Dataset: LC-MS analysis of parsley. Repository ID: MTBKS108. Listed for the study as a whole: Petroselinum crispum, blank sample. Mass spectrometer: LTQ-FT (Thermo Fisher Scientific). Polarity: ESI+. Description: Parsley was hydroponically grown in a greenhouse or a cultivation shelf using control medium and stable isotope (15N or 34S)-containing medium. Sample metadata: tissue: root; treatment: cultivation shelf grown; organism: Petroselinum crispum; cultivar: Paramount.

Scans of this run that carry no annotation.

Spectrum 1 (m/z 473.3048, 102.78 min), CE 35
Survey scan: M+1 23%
455.3726 33
454.3239 7
417.3178 7
413.2655 100
399.3148 4
391.3163 7
389.3252 5
385.3511 4
379.3679 5
375.3395 20
373.3742 4
311.2860 4
309.1835 8
307.2885 4
299.1566 5
298.2484 4
297.1974 4
269.1802 5
267.1157 9
255.2423 4
241.2358 4
149.0134 14

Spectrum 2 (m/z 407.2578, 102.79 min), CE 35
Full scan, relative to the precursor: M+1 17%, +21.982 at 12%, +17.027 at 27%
389.4331 66
379.3330 100
371.4049 7
361.3503 19
351.3185 21
349.3765 6
347.3497 5
337.2834 6
323.3367 5
313.2872 8
309.1796 8
299.2991 12
297.1497 7
295.2736 5
269.2368 5
265.1744 11
255.2161 6
253.1132 7
247.2568 6
229.2060 15
227.0967 11
159.1234 5

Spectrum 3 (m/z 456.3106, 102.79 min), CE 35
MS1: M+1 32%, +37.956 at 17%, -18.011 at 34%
439.1157 49
438.4181 100
437.3612 97
425.2739 31
424.3178 90
423.3075 98
410.4626 11
407.2129 72
405.3836 16
399.3598 17
397.4336 17
396.3888 18
395.4103 32
393.3191 16
371.3752 11
357.3396 13
297.0528 61
285.0554 11
267.1860 14
229.1929 18
218.9294 14
203.1654 19

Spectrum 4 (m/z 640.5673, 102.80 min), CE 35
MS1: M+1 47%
622.5641 36
621.6196 100
612.4343 5
611.4458 11
608.5693 6
584.7958 5
581.4594 5
576.6179 6
569.5102 5
430.2203 5
409.1838 4
408.1920 5
406.8986 35
390.2411 6
389.2772 40
388.0865 6
387.1013 16
372.8773 7
371.3779 12
369.2322 10
309.2906 16
283.2540 7

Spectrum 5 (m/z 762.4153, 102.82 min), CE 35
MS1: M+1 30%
744.6674 45
743.9999 17
705.3240 9
703.9079 10
687.5219 85
669.5795 12
641.6207 12
610.5532 67
592.3167 16
544.3171 12
536.3574 19
535.3288 18
518.3346 35
517.4368 12
500.3531 15
461.3387 28
443.3613 12
433.4291 11
414.9233 9
392.2809 100
364.3147 15
350.3436 14

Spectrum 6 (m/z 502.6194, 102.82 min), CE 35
485.5434 61
484.5313 100
475.4616 20
474.8372 17
467.8235 9
459.4992 8
457.7931 17
456.8925 28
445.4625 29
444.5465 28
442.3672 8
429.4704 9
427.6508 18
423.2712 9
417.3060 13
415.1266 10
411.1256 11
396.4226 13
386.8071 10
326.3620 12
280.9822 8
193.2277 8

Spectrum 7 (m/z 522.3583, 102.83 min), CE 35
506.8631 37
504.4863 100
503.5356 69
494.4018 22
475.4921 20
465.2932 29
464.5033 64
463.4221 36
462.3389 56
446.7508 22
433.4229 20
431.8865 22
405.3015 17
393.4169 20
390.2230 17
362.3672 17
348.1270 20
320.2885 21
298.2865 21
270.2710 19
268.0322 18
244.0917 17

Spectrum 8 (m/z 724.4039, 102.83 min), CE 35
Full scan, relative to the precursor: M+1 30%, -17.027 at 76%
706.6900 57
705.7737 100
691.3560 38
688.3757 23
682.5375 31
681.8439 55
680.4012 24
677.6063 24
647.5716 32
628.5806 20
613.5065 31
586.6338 23
546.5170 46
541.3207 35
527.3383 21
526.3375 27
522.6024 60
465.4328 34
448.9835 26
408.3976 24
302.3162 21
211.1107 22

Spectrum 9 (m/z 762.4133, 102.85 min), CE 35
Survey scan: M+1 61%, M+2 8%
744.6329 68
687.5190 80
669.3027 10
659.5125 12
641.4413 22
610.4752 67
594.2961 12
592.4739 23
544.2660 15
536.3701 11
535.3886 21
518.4576 39
500.5380 23
489.5585 11
461.3093 22
443.3398 12
433.2534 14
392.3696 100
374.2581 21
364.2761 34
350.3160 16
225.2524 13

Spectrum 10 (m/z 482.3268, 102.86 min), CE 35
465.4899 4
464.4680 25
463.4059 17
451.4430 11
450.4330 15
449.3533 16
446.4340 3
445.4849 3
441.9236 5
436.3412 11
433.3455 39
429.0690 4
424.3900 6
415.4457 3
399.1106 5
391.2825 100
383.2609 5
373.4542 7
350.9841 3
341.1283 3
339.3548 3
252.9906 6

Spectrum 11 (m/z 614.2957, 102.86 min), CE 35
597.6382 24
596.4641 45
595.5981 100
581.7823 15
577.4877 10
568.6982 13
567.3829 34
555.4017 18
539.4150 10
525.6846 15
513.4414 9
509.3303 9
499.2387 11
487.3552 10
485.2988 10
465.4241 9
456.6913 12
441.3174 9
429.3572 13
425.4729 9
377.3867 10
307.2857 14

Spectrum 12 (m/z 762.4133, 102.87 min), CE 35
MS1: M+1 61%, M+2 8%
745.6978 46
744.5854 32
688.4050 47
687.4305 50
669.5510 12
611.4183 24
610.4000 46
593.4814 13
592.3647 11
536.4290 20
519.4484 14
518.3749 27
517.3470 17
501.4163 14
500.3436 19
462.3211 15
461.2481 29
433.3945 17
393.3040 39
392.2840 100
364.3684 20
350.4274 14

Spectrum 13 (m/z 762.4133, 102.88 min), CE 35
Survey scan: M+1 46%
745.4990 35
744.5880 45
719.7079 13
688.4571 66
687.4888 65
669.2619 13
611.3273 36
610.3932 53
592.4256 16
536.3817 16
535.3159 18
519.3895 36
518.3735 51
500.4564 14
462.2862 15
461.3831 24
443.3323 13
410.4667 13
393.3427 47
392.3856 100
391.7343 21
364.4201 24

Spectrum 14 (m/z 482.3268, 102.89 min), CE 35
465.4432 3
464.3704 8
463.3794 6
451.3086 13
450.1595 6
433.2464 34
391.3159 100
373.3888 13
239.1622 3
207.0914 7

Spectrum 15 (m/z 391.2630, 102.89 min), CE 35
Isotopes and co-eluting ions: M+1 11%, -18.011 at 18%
373.3474 100
372.4119 13
363.4245 65
348.3633 12
345.2544 13
335.3658 17
333.1956 13
307.2049 16
281.3333 12
279.1992 31
277.2539 28
261.1781 15
257.2682 12
241.2559 16
239.1349 80
231.2122 13
213.1538 23
197.2062 15
195.1059 14
187.1445 14
185.1516 13
148.9560 15

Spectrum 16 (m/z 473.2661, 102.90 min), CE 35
455.3730 9
454.5034 4
413.3588 100
391.2805 3
375.4101 3
239.1401 2

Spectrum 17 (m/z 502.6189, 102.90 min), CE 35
487.0806 15
485.2982 24
484.4908 100
474.8220 22
473.1729 31
459.4366 31
456.3141 51
446.3405 13
445.4907 17
444.3367 48
443.5077 10
442.4055 13
440.5113 14
430.4287 13
389.4416 24
367.3447 16
348.3445 12
340.8505 11
331.3765 28
319.8001 14
292.3626 10
249.1572 14

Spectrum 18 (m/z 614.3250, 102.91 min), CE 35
597.4913 20
596.5236 76
595.6182 100
586.5123 9
577.6472 21
570.7077 18
569.9691 14
569.0884 24
567.7501 44
564.1392 19
555.5514 39
553.4644 23
551.6157 11
528.8369 10
525.5956 24
481.3058 17
454.1813 9
441.4415 14
367.1441 9
311.3453 8
307.2733 12
295.3513 9

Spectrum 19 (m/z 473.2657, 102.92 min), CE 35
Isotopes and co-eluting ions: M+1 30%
455.4309 8
423.2372 3
413.3391 100
412.3102 16
391.4067 3

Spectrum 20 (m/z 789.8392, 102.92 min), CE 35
773.8004 11
771.6978 100
746.6056 15
745.7482 13
731.5229 17
729.8065 23
715.5300 18
705.1933 11
702.5129 24
687.5588 60
662.3819 13
661.3890 10
655.7558 19
625.7508 11
606.3871 12
587.6498 28
566.0923 16
561.5982 25
527.8254 15
477.2953 10
463.2703 26
445.5040 11

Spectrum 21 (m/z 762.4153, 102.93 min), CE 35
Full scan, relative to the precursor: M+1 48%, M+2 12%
746.6372 39
745.6526 84
689.7836 31
688.6982 66
687.9351 24
670.5713 41
645.4345 19
612.5151 30
611.4298 68
610.4006 30
593.7071 30
537.5850 23
519.5990 36
518.5011 35
501.4948 29
500.2336 25
434.4254 32
394.3511 34
393.3358 95
392.1522 100
296.2356 20
226.0963 21

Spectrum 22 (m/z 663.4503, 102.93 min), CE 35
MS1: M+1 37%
654.4848 18
645.5755 22
644.8212 22
643.5165 5
607.2797 100
605.5264 7
602.5966 17
598.3503 5
575.3870 4
551.3618 82
528.2659 5
526.6391 7
523.8779 5
518.8782 7
517.6276 5
503.2518 4
497.8293 44
495.5559 8
491.7547 5
416.6587 10
377.7418 7
318.3523 5

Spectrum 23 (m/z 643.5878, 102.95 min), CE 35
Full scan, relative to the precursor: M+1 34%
627.6629 45
626.6909 100
625.6070 50
601.9448 18
600.4500 25
595.3423 11
586.6107 35
585.6396 43
584.8763 16
583.5906 16
539.2822 14
527.2405 12
516.5041 14
507.3953 12
456.3425 16
445.3627 17
434.8206 12
423.7261 12
414.2079 22
413.3882 11
352.9702 20
275.2313 16

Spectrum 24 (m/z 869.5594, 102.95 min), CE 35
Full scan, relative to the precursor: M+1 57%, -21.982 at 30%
851.7017 100
850.6289 90
836.9269 18
832.6078 23
825.4471 40
822.7814 22
811.8923 55
810.8235 63
807.7130 28
781.3024 30
765.7874 17
739.6616 20
709.7936 22
701.6755 26
682.3979 54
665.5381 22
660.6309 21
610.3519 19
559.5989 19
486.3307 18
380.9696 25
277.3436 19

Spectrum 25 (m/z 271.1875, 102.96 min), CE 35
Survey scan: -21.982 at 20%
256.2351 14
253.1446 100
243.2101 42
235.1976 10
230.0761 9
229.0402 28
228.0938 8
227.0328 8
225.1278 26
215.0737 17
213.1003 28
211.0589 12
203.0905 93
201.2112 8
197.1503 18
187.1954 9
179.0352 9
177.2038 11
156.9987 8
152.9104 12
145.0536 9
120.9643 13

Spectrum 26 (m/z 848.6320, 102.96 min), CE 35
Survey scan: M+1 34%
831.6696 24
830.6213 100
829.6896 73
811.7070 34
803.4696 29
787.7488 22
785.9471 41
773.6628 20
769.7182 19
760.7107 17
756.5923 29
731.5305 52
715.7750 40
673.7561 17
669.4654 23
668.4110 23
639.4282 26
635.2782 71
590.2318 21
577.3230 23
565.5831 23
401.3169 18

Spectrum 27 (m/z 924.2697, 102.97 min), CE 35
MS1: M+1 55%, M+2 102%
909.0335 52
907.7293 100
897.2494 32
890.8045 29
889.9927 56
882.5638 35
881.8210 38
879.8260 86
875.8836 33
869.1385 41
867.5969 60
821.1517 31
814.7552 38
793.5942 32
744.4642 33
735.4543 54
703.4612 30
537.4739 41
503.0649 38
500.7385 48
491.4786 31
413.2442 57

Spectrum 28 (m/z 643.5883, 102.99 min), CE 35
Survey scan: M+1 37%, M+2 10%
626.4857 71
625.5527 85
624.7628 44
614.9033 18
601.5723 28
597.4417 19
585.8145 28
585.1147 16
583.9458 16
571.1080 16
514.4984 16
505.1062 17
477.5002 25
469.1816 18
460.2659 18
455.2655 19
428.4863 15
415.3928 32
414.3196 22
413.2859 100
386.3242 27
239.1969 16

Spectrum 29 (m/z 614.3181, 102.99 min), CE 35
596.5986 58
595.4589 100
585.4543 17
583.3007 14
582.3506 12
581.6666 15
577.6133 18
569.6179 23
568.4575 17
567.4496 45
556.7341 19
555.6306 22
554.9437 14
553.5134 27
539.4479 24
525.4108 22
515.4731 11
509.5480 12
457.1854 11
415.4069 12
307.2865 15
282.7710 13

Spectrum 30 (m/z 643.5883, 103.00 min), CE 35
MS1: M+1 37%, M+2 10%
627.6544 98
626.6089 100
625.7689 80
616.6603 24
615.7877 17
612.3796 37
603.4818 16
602.8723 16
600.6678 24
599.6849 16
598.8121 20
585.5358 55
584.5552 25
583.4664 26
556.6728 16
488.3420 22
478.3356 30
433.2424 18
414.3414 46
413.2564 29
334.7744 16
329.6890 16

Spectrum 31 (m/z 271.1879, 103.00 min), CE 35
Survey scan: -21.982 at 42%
256.1600 19
253.1411 100
243.2201 19
235.2060 6
230.1128 15
229.2782 24
227.0996 20
226.2414 6
225.1329 7
215.0712 10
213.1083 17
211.1871 17
203.0557 33
199.1051 8
197.2052 21
186.9149 9
154.8528 9
153.0623 9
151.0171 7
144.8960 9
123.1137 10
118.9437 6

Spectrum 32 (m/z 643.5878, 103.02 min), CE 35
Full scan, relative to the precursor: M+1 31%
626.6019 66
625.5167 100
624.7094 31
615.3624 28
601.6921 14
600.6212 13
599.6190 13
598.6318 13
585.6028 21
583.2760 29
569.4847 13
555.8163 22
514.4590 28
497.5531 13
477.4084 27
460.2543 19
416.4152 13
415.2914 17
413.3384 93
346.4238 13
331.1277 28
222.9989 14

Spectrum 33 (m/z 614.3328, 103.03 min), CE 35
598.8285 8
596.6373 36
595.5074 100
586.4703 8
584.4403 10
583.4074 10
581.9435 12
577.6596 10
569.8270 22
567.6893 43
556.9042 20
555.5229 31
553.4852 9
541.0173 11
525.2690 9
509.5716 10
485.3416 8
483.4082 8
469.2425 8
459.4111 12
427.3333 8
351.0281 8

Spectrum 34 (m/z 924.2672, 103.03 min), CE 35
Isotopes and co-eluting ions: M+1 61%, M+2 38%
906.9691 32
905.7457 100
896.7218 17
887.8606 31
879.7831 18
877.8540 51
864.2071 18
863.5709 35
835.9852 21
821.7253 20
793.5827 25
783.8541 29
740.0019 16
731.6667 23
705.8133 17
691.6205 31
681.4477 21
659.4888 24
587.3677 34
511.3854 26
461.1241 18
387.1057 19

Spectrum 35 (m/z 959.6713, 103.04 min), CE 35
942.4946 19
941.7054 53
940.7902 100
914.8414 22
901.5275 27
900.0360 23
898.9567 22
885.3287 19
858.0560 16
847.9540 33
843.0374 16
819.7454 20
781.9430 24
730.1063 16
717.4185 19
698.4374 17
693.3573 14
664.8773 16
609.2506 18
549.5650 15
496.4734 20
467.4366 22

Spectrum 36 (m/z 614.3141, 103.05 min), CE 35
598.7014 12
596.5477 78
595.5737 100
584.3519 15
583.4032 42
577.4794 24
570.7532 11
569.5245 43
568.6702 18
567.6240 52
557.5828 20
556.3489 12
555.4887 27
554.4981 15
553.3906 39
549.3837 12
513.5938 18
509.7111 28
508.8915 14
481.2197 20
471.3523 16
367.2135 12

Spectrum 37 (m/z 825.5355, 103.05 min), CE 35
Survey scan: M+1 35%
807.5789 100
806.8535 18
793.6752 52
781.7757 17
778.9185 19
767.6806 16
762.7673 19
739.5968 18
737.9678 28
713.5175 22
712.6811 26
711.1625 27
695.6895 24
687.4438 16
673.9296 26
663.3896 20
657.2252 30
612.1596 39
574.4494 16
560.6509 24
515.3411 19
449.4505 18

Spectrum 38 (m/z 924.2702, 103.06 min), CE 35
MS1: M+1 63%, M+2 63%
907.0563 36
905.8913 100
887.6099 14
879.4420 65
863.4833 37
852.7167 38
839.4631 23
837.5275 21
835.5004 14
793.4046 24
791.7397 13
783.7547 27
765.4299 15
719.4413 16
714.4554 19
711.8622 16
673.6201 18
643.9708 16
571.4940 14
491.4722 15
325.2639 14
305.2010 14

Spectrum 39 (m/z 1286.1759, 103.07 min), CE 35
1268.0961 57
1266.2219 23
1241.5664 100
1225.7072 16
1185.6428 48
1166.6052 30
1159.8978 29
1156.3545 16
1141.5957 23
1124.8740 24
1087.2765 22
1059.8876 25
958.2688 52
949.8887 22
920.0640 81
802.1043 59
799.7468 16
699.8513 37
695.5356 31
559.5933 48
519.4211 29
495.3753 37

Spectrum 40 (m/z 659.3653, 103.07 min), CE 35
650.1258 15
642.6407 16
641.7944 49
640.9398 100
632.4240 14
631.5594 36
612.9383 13
603.6729 19
601.6567 16
600.5012 24
548.6813 11
545.7117 15
534.2833 12
519.4224 21
517.6240 13
507.5145 14
489.4204 17
465.4216 29
464.4410 14
459.3105 16
448.4012 14
438.2903 15

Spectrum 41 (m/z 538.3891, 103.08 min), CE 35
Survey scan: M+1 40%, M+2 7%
522.3815 62
521.4717 100
520.5775 46
503.5535 21
496.3419 13
495.4878 17
493.3373 15
481.4801 47
480.8173 27
479.2537 14
477.4507 18
425.2366 16
409.3444 15
396.3343 11
381.3059 12
351.1604 10
306.1091 11
299.2744 43
283.3030 22
282.3524 87
281.3279 82
227.1928 13

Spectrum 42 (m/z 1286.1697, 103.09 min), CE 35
1268.9611 100
1249.0072 14
1243.4944 14
1226.6317 18
1215.0154 12
1200.2871 11
1185.6675 35
1180.4419 10
1172.7393 19
1167.1953 12
1162.9305 11
1155.7285 11
1128.6997 12
1047.1982 11
985.0273 27
954.8030 11
930.5991 13
926.6420 11
902.8754 18
803.9375 19
653.9343 12
534.6097 10

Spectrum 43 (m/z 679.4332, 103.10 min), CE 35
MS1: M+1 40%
662.5441 5
661.5981 14
660.6894 13
647.6154 3
634.9063 4
623.4320 11
622.1993 4
616.3225 4
583.1458 2
579.4479 4
577.3624 9
552.0821 4
551.4526 13
466.3043 3
443.9056 2
437.4203 100
431.6854 3
420.4511 4
388.9053 2
370.9831 2
351.3191 2
347.2833 4

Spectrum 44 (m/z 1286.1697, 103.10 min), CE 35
1286.1691 100
1268.0995 76
1267.4778 25
1250.0365 26
1241.7776 20
1239.9568 16
1227.7584 30
1181.8304 22
1084.0852 21
1074.0498 16
1059.1321 31
1058.1458 53
1005.7472 23
894.0172 85
886.0396 22
880.4679 22
821.7685 16
813.2114 18
669.7758 26
570.3900 19
545.5536 25
432.1373 22

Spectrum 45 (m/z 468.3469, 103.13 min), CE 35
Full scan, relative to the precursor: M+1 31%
423.3576 100
391.3405 16
363.4164 2

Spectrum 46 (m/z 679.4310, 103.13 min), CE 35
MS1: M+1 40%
661.7041 21
660.8275 14
633.6459 6
629.3857 3
623.2094 7
621.6490 5
620.7977 4
619.7444 7
577.6298 9
575.4999 2
567.1307 3
551.6115 20
549.7448 3
511.6230 6
466.5048 4
459.5241 2
437.3997 100
420.3946 4
318.3971 4
317.3041 3
274.2815 2
222.1614 4

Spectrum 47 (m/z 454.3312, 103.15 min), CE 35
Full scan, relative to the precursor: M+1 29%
423.3521 100
391.3258 14

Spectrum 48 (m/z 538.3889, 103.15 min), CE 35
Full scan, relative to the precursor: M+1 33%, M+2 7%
521.4938 6
520.5648 35
519.7078 39
510.5859 3
503.1844 12
492.3012 6
481.5303 4
480.0002 5
455.4579 6
449.6581 6
412.6646 4
411.3530 6
407.7382 3
395.4730 3
379.3997 3
370.6654 4
352.2011 4
308.2822 4
296.2556 6
282.3098 24
281.3354 100
267.9364 3

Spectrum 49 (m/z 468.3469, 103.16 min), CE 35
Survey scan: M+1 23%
423.3588 100
391.3083 19

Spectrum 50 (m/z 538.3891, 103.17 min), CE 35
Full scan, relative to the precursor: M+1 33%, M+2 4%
522.5301 6
521.6240 6
520.4794 38
519.6653 24
510.0549 6
508.5154 5
481.7374 5
480.5031 7
479.4779 7
478.4919 8
477.5681 5
475.3696 5
463.8826 4
447.3608 5
409.6759 4
407.3641 4
393.8738 7
373.2944 5
347.6588 5
299.2939 28
282.3502 33
281.3350 100

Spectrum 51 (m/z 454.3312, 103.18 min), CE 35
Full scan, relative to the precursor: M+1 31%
424.3673 39
423.3706 100
392.3353 5
391.3161 11

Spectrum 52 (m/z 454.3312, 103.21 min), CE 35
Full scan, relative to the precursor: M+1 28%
424.3394 24
423.3878 100
392.3880 3
391.3180 11

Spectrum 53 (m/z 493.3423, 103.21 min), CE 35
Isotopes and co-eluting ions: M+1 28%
475.5595 100
474.4764 69
461.3559 22
447.3880 41
443.4885 15
437.1478 18
435.4425 49
434.7622 33
433.4029 33
432.4460 14
419.2581 29
405.3120 34
381.3204 23
379.3029 18
361.3859 15
345.2699 16
341.0472 21
335.2631 13
295.0210 27
271.2090 12
267.1127 12
265.1981 14

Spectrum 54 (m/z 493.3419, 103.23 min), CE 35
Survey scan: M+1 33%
476.4417 16
475.5075 100
474.5291 84
465.4373 22
463.4134 19
461.3046 50
449.3187 23
447.5323 50
435.4342 72
433.4047 41
421.4650 14
419.3065 39
405.0564 24
391.2722 16
341.1381 39
329.3687 14
321.2620 24
294.8635 37
267.1637 21
263.1595 25
247.0640 16
239.2504 16

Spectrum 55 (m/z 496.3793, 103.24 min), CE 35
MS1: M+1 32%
478.3684 37
477.7426 22
469.0125 8
464.4264 10
451.4452 8
440.4353 100
438.4879 14
437.3492 4
434.2570 7
413.7086 5
403.4541 10
397.2051 6
384.1827 17
353.4349 4
349.9357 13
346.3419 6
323.2265 4
308.8803 4
289.2482 4
238.1145 15
226.8696 21
194.2421 7

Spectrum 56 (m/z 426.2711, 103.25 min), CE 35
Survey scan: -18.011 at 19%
408.3109 40
407.3064 75
389.3328 3
317.3279 3
300.2681 2
299.2377 4
298.2202 35
297.2167 100
259.1146 2
241.1547 6
215.0978 6
213.1629 3
199.1697 2

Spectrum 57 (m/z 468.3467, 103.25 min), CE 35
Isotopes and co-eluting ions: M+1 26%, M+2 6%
424.3636 24
423.3615 100
392.3145 4
391.3465 18

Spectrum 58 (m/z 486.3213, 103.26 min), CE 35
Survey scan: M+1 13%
468.5316 24
467.4038 17
458.4503 7
457.4034 7
455.2900 100
454.4698 20
450.5119 5
442.7744 7
439.3217 6
437.4325 14
423.3331 18
386.3574 6
373.3338 6
369.3404 5
359.2068 6
345.1732 5
303.2270 10
285.1663 21
257.2147 8
229.1226 51
227.0077 5
211.1527 5

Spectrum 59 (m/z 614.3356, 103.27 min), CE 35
597.5652 43
596.5740 52
595.4365 100
586.4186 23
582.4940 18
567.6282 56
555.6574 67
553.6127 36
551.6721 16
541.6340 16
539.4243 29
525.5770 21
499.9185 19
493.4824 18
441.0790 21
431.3447 19
425.4124 16
395.3093 18
371.3180 18
369.3385 16
315.3548 18
295.3436 23

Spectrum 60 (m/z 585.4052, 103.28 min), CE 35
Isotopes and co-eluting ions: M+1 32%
568.6791 27
567.4825 100
566.5812 84
553.4440 9
535.3225 26
525.5061 87
524.9006 21
521.4210 9
517.4414 13
513.3526 13
500.4515 21
497.5350 11
483.4781 22
469.5178 13
411.4031 9
371.2327 79
365.2218 9
357.2829 10
355.3130 13
343.4114 16
338.0186 10
248.0222 12

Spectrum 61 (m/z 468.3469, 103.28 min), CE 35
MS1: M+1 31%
451.3912 3
450.3949 2
424.3673 34
423.3717 100
392.3238 6
391.3208 19
363.3576 2

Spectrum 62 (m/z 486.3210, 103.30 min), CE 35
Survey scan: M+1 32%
468.4522 9
467.3495 8
457.4664 3
455.1015 100
443.3206 2
441.4277 4
437.3615 7
423.3212 27
395.3677 3
387.4566 2
303.2230 4
289.3583 2
285.2538 12
257.1640 3
229.0603 37
201.0499 4

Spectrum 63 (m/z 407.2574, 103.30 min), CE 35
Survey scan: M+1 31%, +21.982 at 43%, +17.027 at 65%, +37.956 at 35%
389.3059 100
379.3076 46
363.2392 9
361.3604 24
351.3465 13
323.2808 12
315.3027 8
313.2687 43
299.2177 61
297.1835 17
285.3199 11
275.1794 11
255.2585 13
247.0896 21
241.2440 17
229.1661 30
227.0927 13
215.1797 8
199.0711 9
163.1824 12
161.1447 13
159.0700 14
